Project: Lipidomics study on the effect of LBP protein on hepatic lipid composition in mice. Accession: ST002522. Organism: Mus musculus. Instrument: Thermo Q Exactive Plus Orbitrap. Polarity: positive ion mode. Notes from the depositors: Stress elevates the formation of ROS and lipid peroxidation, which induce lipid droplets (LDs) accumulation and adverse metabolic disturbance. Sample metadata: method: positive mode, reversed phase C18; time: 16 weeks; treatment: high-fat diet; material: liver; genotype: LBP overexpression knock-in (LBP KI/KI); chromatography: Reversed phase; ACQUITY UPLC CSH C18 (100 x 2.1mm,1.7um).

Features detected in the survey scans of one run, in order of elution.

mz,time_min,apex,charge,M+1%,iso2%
424.899,20.73,6.1e5,1,8,-
638.819,20.73,7.7e4,-,-,-
440.872,20.76,5.0e5,-,-,-
408.921,20.76,2.6e5,-,-,-
340.933,20.76,2.0e5,-,-,-
550.846,20.76,1.1e5,-,-,-
602.863,20.76,9.5e4,-,-,-
686.823,20.76,8.8e4,-,-,-
534.875,20.76,8.3e4,-,-,-
456.846,20.76,6.6e4,-,-,-
310.914,20.76,6.2e4,-,-,-
850.790,20.78,1.5e6,1,57,-
880.835,20.78,1.5e6,1,52,-
857.761,20.78,1.4e6,1,54,16
824.775,20.78,1.4e6,1,55,-
900.806,20.78,1.4e6,1,69,-
848.773,20.78,1.2e6,1,59,-
872.775,20.78,1.2e6,1,57,-
907.776,20.78,1.0e6,1,56,-
829.730,20.78,9.8e5,1,57,-
855.745,20.78,9.3e5,1,57,-
877.733,20.78,9.3e5,1,61,-
905.762,20.78,8.5e5,1,62,-
853.731,20.78,7.9e5,1,60,-
898.791,20.78,7.2e5,1,61,-
923.750,20.78,6.3e5,1,54,-
885.792,20.78,6.2e5,1,61,-
871.719,20.78,6.0e5,1,49,-
893.703,20.78,6.0e5,1,61,-
760.589,20.78,5.8e5,-,-,-
845.704,20.78,5.8e5,1,51,-
869.704,20.78,5.7e5,1,59,-
921.734,20.78,5.7e5,1,55,-
903.744,20.78,4.9e5,1,62,-
846.757,20.78,4.3e5,-,-,-
926.820,20.78,4.1e5,-,-,-
930.852,20.78,3.9e5,-,-,-
922.792,20.78,3.5e5,-,-,-
272.946,20.78,3.4e5,-,-,-
928.835,20.78,3.4e5,-,-,-
919.719,20.78,3.4e5,1,60,-
927.741,20.78,3.3e5,1,58,-
851.718,20.78,3.2e5,-,-,-
908.867,20.78,3.1e5,-,-,-
929.758,20.78,3.0e5,-,-,-
945.733,20.78,2.3e5,1,48,-
943.719,20.78,2.2e5,1,77,-
917.703,20.78,1.8e5,-,-,-
867.688,20.78,1.8e5,-,-,-
947.749,20.78,1.6e5,-,-,-
236.908,20.78,6.7e4,-,-,-
774.794,20.78,6.1e4,-,-,-
873.734,20.80,7.8e5,1,64,21
758.574,20.80,6.6e5,-,-,-
372.884,20.80,4.4e5,-,-,-
901.764,20.80,3.0e5,1,51,-
300.897,20.80,2.5e5,-,-,-
482.859,20.80,1.2e5,-,-,-
320.870,20.80,8.2e4,-,-,-
680.808,20.80,7.2e4,-,-,-
690.832,20.80,7.0e4,-,-,-
706.807,20.80,6.9e4,-,-,-
317.904,20.80,6.7e4,-,-,-
538.880,20.80,6.6e4,-,-,-
442.872,20.80,6.3e4,-,-,-
430.842,20.80,6.1e4,-,-,-
570.830,20.83,1.0e5,-,-,-
430.857,20.83,8.6e4,-,-,-
446.829,20.85,7.0e4,-,-,-
304.896,20.87,7.4e5,-,-,-
356.911,20.87,4.8e5,-,-,-
502.843,20.87,1.5e5,-,-,-
554.856,20.87,1.0e5,-,-,-
378.841,20.87,8.9e4,-,-,-
544.832,20.87,7.8e4,-,-,-
622.846,20.87,6.6e4,-,-,-
470.893,20.90,8.3e4,-,-,-
881.762,20.94,1.6e6,1,56,27
879.748,20.94,1.5e6,1,58,-
897.736,20.94,1.1e6,1,56,27
895.721,20.94,1.0e6,1,57,-
902.822,20.94,1.0e6,1,69,-
852.807,20.94,1.0e6,1,55,-
904.837,20.94,8.8e5,-,-,-
857.762,20.94,6.4e5,1,54,-
824.776,20.94,5.9e5,1,55,-
880.837,20.94,5.9e5,-,-,-
850.792,20.94,5.8e5,1,51,-
900.807,20.94,5.7e5,-,-,-
872.776,20.94,5.5e5,-,-,-
758.575,20.94,5.4e5,-,-,-
782.575,20.94,5.1e5,-,-,-
877.734,20.94,4.5e5,-,-,-
855.747,20.94,4.3e5,-,-,-
829.731,20.94,4.3e5,-,-,-
873.736,20.94,4.0e5,1,54,-
907.777,20.94,4.0e5,-,-,-
853.733,20.94,4.0e5,-,-,-
905.762,20.94,3.7e5,-,-,-
806.575,20.94,3.6e5,-,-,-
921.736,20.94,3.1e5,-,-,-
849.780,20.94,2.9e5,-,-,-
845.706,20.94,2.7e5,-,-,-
893.704,20.94,2.7e5,-,-,-
871.720,20.94,2.5e5,-,-,-
306.896,20.94,1.3e5,-,-,-
434.855,21.01,2.2e5,-,-,-
310.853,21.01,7.9e4,-,-,-
450.827,21.01,6.6e4,-,-,-
758.575,21.09,6.7e5,-,-,-
760.590,21.09,5.7e5,-,-,-
782.575,21.09,4.9e5,-,-,-
786.607,21.09,3.1e5,-,-,-
810.607,21.09,2.5e5,-,-,-
895.721,21.09,1.8e5,-,-,-
882.767,21.09,1.3e5,-,-,-
876.807,21.25,1.0e6,1,59,-
874.792,21.25,8.4e5,1,63,-
881.762,21.25,6.3e5,1,62,-
879.747,21.25,5.7e5,1,60,-
902.823,21.25,5.0e5,-,-,-
852.807,21.25,4.6e5,1,54,-
904.837,21.25,4.2e5,-,-,-
895.721,21.25,3.4e5,-,-,-
897.736,21.25,3.3e5,1,56,-
824.776,21.25,2.7e5,1,58,-
850.791,21.25,2.6e5,1,51,-
880.837,21.25,2.6e5,-,-,-
758.574,21.27,7.9e5,-,-,-
760.590,21.27,5.8e5,-,-,-
782.574,21.27,5.7e5,-,-,-
758.575,21.42,4.1e5,-,-,-
760.590,21.42,3.0e5,-,-,-
782.575,21.42,2.7e5,-,-,-
379.016,21.46,2.9e5,-,-,-
513.845,21.46,1.1e5,-,-,-
513.845,22.31,7.8e5,-,-,-
573.903,22.31,7.1e5,-,-,-
554.873,22.31,6.9e5,-,-,-
494.814,22.31,4.1e5,-,-,-
379.016,22.31,2.5e5,-,-,-
359.948,22.31,1.3e5,-,-,-
379.016,22.66,1.2e6,-,-,-
513.846,22.66,9.5e5,-,-,-
573.903,22.66,8.1e5,-,-,-
494.814,22.66,6.0e5,-,-,-
550.878,22.66,3.7e5,-,-,-
490.820,22.66,3.3e5,-,-,-
902.822,22.66,6.9e4,-,-,-
242.036,22.66,6.8e4,-,-,-
853.809,22.66,6.3e4,-,-,-
261.067,22.66,6.0e4,-,-,-
345.020,22.73,6.8e4,-,-,-
379.016,23.07,1.5e5,-,-,-
379.016,23.51,6.6e4,-,-,-
